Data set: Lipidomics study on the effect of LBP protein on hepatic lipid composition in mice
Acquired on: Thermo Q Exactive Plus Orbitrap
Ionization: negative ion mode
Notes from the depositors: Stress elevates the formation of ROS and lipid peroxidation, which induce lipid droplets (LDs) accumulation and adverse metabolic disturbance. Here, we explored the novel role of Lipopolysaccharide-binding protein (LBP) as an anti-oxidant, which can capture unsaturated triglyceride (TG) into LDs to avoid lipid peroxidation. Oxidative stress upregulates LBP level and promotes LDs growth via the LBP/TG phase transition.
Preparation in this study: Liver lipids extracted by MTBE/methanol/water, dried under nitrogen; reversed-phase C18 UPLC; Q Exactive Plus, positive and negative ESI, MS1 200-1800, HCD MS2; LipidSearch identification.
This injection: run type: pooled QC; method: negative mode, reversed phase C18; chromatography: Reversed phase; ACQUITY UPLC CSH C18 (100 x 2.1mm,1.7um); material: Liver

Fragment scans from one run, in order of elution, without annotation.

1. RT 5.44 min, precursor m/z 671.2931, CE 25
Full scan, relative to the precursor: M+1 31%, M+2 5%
peak 112.9838 / 0.02
peak 126.9032 / 1.00
peak 144.8736 / 0.01
peak 166.8306 / 0.01
peak 174.9547 / 0.03
peak 217.2144 / 0.02
peak 230.2296 / 0.03
peak 352.3277 / 0.01

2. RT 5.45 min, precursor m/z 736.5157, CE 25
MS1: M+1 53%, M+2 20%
peak 106.9790 / 0.03
peak 112.9840 / 0.06
peak 116.0353 / 0.03
peak 200.0161 / 0.03
peak 703.2479 / 0.04
peak 736.5154 / 1.00

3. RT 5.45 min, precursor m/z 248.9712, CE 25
peak 112.9838 / 1.00
peak 121.0319 / 0.01
peak 136.9080 / 0.04
peak 144.8799 / 0.01
peak 152.9158 / 0.02
peak 180.9106 / 0.53
peak 180.9713 / 0.02
peak 198.9214 / 0.03
peak 220.9043 / 0.02
peak 248.9713 / 0.96

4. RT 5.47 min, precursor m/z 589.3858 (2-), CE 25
peak 95.1357 / 0.15
peak 110.9151 / 0.17
peak 112.9837 / 0.50
peak 116.6725 / 0.17
peak 118.1870 / 0.16
peak 126.9031 / 0.36
peak 180.7055 / 0.16
peak 180.9701 / 0.28
peak 227.8228 / 0.33
peak 248.8978 / 0.22
peak 248.9582 / 0.45
peak 277.1211 / 1.00
peak 301.5591 / 0.20
peak 316.8849 / 0.41
peak 384.8717 / 0.52
peak 770.7183 / 0.16

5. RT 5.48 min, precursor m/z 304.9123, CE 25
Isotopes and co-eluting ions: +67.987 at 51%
peak 130.9814 / 0.02
peak 146.9384 / 0.01
peak 146.9592 / 0.18
peak 158.9767 / 0.05
peak 174.9542 / 1.00
peak 248.9226 / 0.02
peak 304.9131 / 0.03

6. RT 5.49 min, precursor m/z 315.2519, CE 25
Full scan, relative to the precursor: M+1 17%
peak 110.9295 / 0.02
peak 112.9837 / 0.04
peak 156.0734 / 0.01
peak 178.8949 / 0.02
peak 178.9448 / 0.01
peak 178.9563 / 0.02
peak 230.2797 / 0.02
peak 246.8833 / 0.02
peak 246.9420 / 0.03
peak 287.2203 / 0.03
peak 315.2516 / 1.00

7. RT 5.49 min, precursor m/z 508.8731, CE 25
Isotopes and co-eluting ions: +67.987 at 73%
peak 155.8172 / 0.06
peak 174.9543 / 0.40
peak 224.0677 / 0.07
peak 283.2620 / 0.54
peak 286.0939 / 0.06
peak 294.8898 / 0.06
peak 304.9117 / 1.00
peak 310.8679 / 0.08
peak 372.8983 / 0.09
peak 395.9673 / 0.06

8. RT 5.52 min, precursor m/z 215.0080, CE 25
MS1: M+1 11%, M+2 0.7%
peak 214.9595 / 0.01
peak 214.9690 / 0.01
peak 215.0079 / 1.00
peak 215.0469 / 0.01
peak 215.0571 / 0.01
peak 215.1264 / 0.01

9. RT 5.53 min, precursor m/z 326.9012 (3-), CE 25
peak 98.2643 / 0.03
peak 102.9471 / 0.19
peak 112.9843 / 0.06
peak 126.2161 / 0.03
peak 146.8995 / 0.04
peak 146.9367 / 1.00
peak 174.9544 / 0.09
peak 190.9264 / 0.98
peak 227.6377 / 0.04
peak 227.6599 / 0.07
peak 258.9125 / 0.04
peak 269.2112 / 0.03
peak 280.8519 / 0.04
peak 282.8509 / 0.12
peak 298.8465 / 0.07
peak 301.5528 / 0.05
peak 306.5214 / 0.03

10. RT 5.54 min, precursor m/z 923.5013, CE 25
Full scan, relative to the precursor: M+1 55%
peak 78.9574 / 0.13
peak 101.8786 / 0.11
peak 110.1402 / 0.09
peak 140.9433 / 0.09
peak 144.8897 / 0.11
peak 152.9940 / 1.00
peak 213.1111 / 0.10
peak 333.4132 / 0.09
peak 433.2318 / 0.56
peak 590.8074 / 0.10
peak 625.0973 / 0.10
peak 909.7213 / 0.11
peak 923.5071 / 0.27

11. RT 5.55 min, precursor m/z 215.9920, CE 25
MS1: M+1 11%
peak 144.0071 / 0.02
peak 157.8615 / 0.01
peak 215.9918 / 1.00

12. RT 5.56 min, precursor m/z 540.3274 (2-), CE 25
peak 99.0733 / 0.08
peak 125.0907 / 0.09
peak 231.5620 / 0.09
peak 238.7484 / 0.10
peak 255.2309 / 0.58
peak 315.5966 / 0.08
peak 480.3048 / 1.00

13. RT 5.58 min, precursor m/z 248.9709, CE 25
peak 112.9838 / 0.86
peak 126.9030 / 0.01
peak 136.9079 / 0.03
peak 152.9160 / 0.01
peak 180.9105 / 0.43
peak 180.9708 / 0.02
peak 198.9209 / 0.03
peak 216.8144 / 0.01
peak 220.9034 / 0.02
peak 248.9712 / 1.00

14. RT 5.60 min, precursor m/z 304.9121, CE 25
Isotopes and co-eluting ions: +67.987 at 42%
peak 81.0205 / 0.01
peak 130.9824 / 0.02
peak 146.9592 / 0.17
peak 158.9760 / 0.05
peak 174.9542 / 1.00
peak 258.9312 / 0.01
peak 304.9126 / 0.05

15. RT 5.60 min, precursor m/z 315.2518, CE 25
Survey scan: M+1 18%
peak 112.9839 / 0.03
peak 171.1499 / 0.01
peak 178.8961 / 0.02
peak 178.9456 / 0.02
peak 178.9556 / 0.02
peak 246.8827 / 0.04
peak 246.9441 / 0.03
peak 287.2213 / 0.03
peak 315.2516 / 1.00

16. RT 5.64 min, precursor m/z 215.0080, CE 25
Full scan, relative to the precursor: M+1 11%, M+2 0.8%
peak 214.9581 / 0.01
peak 215.0079 / 1.00
peak 215.0559 / 0.01
peak 215.1264 / 0.01

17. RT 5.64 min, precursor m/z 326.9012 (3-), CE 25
peak 81.0302 / 0.04
peak 98.2584 / 0.04
peak 102.9470 / 0.19
peak 112.9839 / 0.05
peak 146.9003 / 0.04
peak 146.9368 / 1.00
peak 174.9542 / 0.09
peak 190.9263 / 0.99
peak 227.1858 / 0.05
peak 227.2077 / 0.07
peak 238.2225 / 0.03
peak 258.9155 / 0.04
peak 282.8492 / 0.08
peak 301.5255 / 0.05
peak 301.5595 / 0.04
peak 322.1796 / 0.04
peak 453.2740 / 0.04
peak 729.0375 / 0.04
peak 957.9191 / 0.04

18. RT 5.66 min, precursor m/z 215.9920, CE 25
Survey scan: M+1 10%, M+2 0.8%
peak 144.0071 / 0.02
peak 215.9913 / 1.00

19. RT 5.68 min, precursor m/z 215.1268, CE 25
peak 214.9592 / 0.01
peak 214.9691 / 0.01
peak 215.0078 / 1.00
peak 215.0468 / 0.01
peak 215.0566 / 0.01
peak 215.1257 / 0.01

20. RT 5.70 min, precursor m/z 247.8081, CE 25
peak 135.9113 / 0.06
peak 162.0184 / 0.05
peak 247.8081 / 1.00

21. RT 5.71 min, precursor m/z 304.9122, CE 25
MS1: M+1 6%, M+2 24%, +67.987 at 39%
peak 130.9818 / 0.02
peak 146.9593 / 0.17
peak 158.9764 / 0.06
peak 174.9541 / 1.00
peak 248.9208 / 0.02
peak 249.0422 / 0.01
peak 304.9110 / 0.05

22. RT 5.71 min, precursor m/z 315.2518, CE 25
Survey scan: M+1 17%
peak 112.9838 / 0.03
peak 174.1246 / 0.02
peak 178.8955 / 0.02
peak 178.9471 / 0.04
peak 246.8818 / 0.02
peak 246.9429 / 0.04
peak 287.2221 / 0.03
peak 293.2932 / 0.01
peak 297.2392 / 0.03
peak 308.2633 / 0.01
peak 315.2517 / 1.00

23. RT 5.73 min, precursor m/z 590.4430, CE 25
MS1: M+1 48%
peak 82.9934 / 0.02
peak 168.0320 / 0.02
peak 338.7502 / 0.02
peak 350.2348 / 0.04
peak 590.4424 / 1.00

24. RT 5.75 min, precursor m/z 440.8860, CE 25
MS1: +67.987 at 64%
peak 158.9769 / 0.14
peak 174.9542 / 0.75
peak 259.7677 / 0.05
peak 281.7453 / 0.05
peak 304.9119 / 1.00

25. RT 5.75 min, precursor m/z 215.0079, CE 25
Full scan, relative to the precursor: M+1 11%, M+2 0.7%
peak 214.9593 / 0.01
peak 215.0078 / 1.00
peak 215.0468 / 0.01
peak 215.0572 / 0.01

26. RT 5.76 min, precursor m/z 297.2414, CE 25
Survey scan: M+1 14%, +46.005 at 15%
peak 92.9259 / 0.02
peak 102.9551 / 0.02
peak 160.9742 / 0.06
peak 166.9225 / 0.05
peak 253.1776 / 0.02
peak 297.2410 / 1.00

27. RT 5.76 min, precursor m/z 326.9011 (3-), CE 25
peak 81.1061 / 0.03
peak 81.2100 / 0.03
peak 88.8443 / 0.03
peak 102.9470 / 0.15
peak 112.9838 / 0.05
peak 120.4934 / 0.03
peak 120.9801 / 0.03
peak 136.9079 / 0.03
peak 146.8995 / 0.04
peak 146.9367 / 1.00
peak 149.9004 / 0.03
peak 163.3042 / 0.03
peak 168.0276 / 0.04
peak 174.9546 / 0.07
peak 183.9692 / 0.03
peak 190.9262 / 0.93
peak 227.6081 / 0.06
peak 227.6338 / 0.07
peak 282.8526 / 0.08
peak 916.1419 / 0.03

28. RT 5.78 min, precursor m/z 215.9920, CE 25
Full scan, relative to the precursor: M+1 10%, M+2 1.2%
peak 144.0073 / 0.02
peak 215.9914 / 1.00

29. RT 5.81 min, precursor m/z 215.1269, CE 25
peak 214.9583 / 0.01
peak 215.0078 / 1.00
peak 215.0468 / 0.01
peak 215.0560 / 0.01
peak 215.1257 / 0.01

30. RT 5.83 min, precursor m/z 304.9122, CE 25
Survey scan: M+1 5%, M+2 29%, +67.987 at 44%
peak 110.9241 / 0.01
peak 125.9756 / 0.01
peak 130.9820 / 0.02
peak 146.9592 / 0.18
peak 158.9764 / 0.07
peak 174.9542 / 1.00
peak 174.9909 / 0.01
peak 248.9221 / 0.02
peak 304.9113 / 0.04
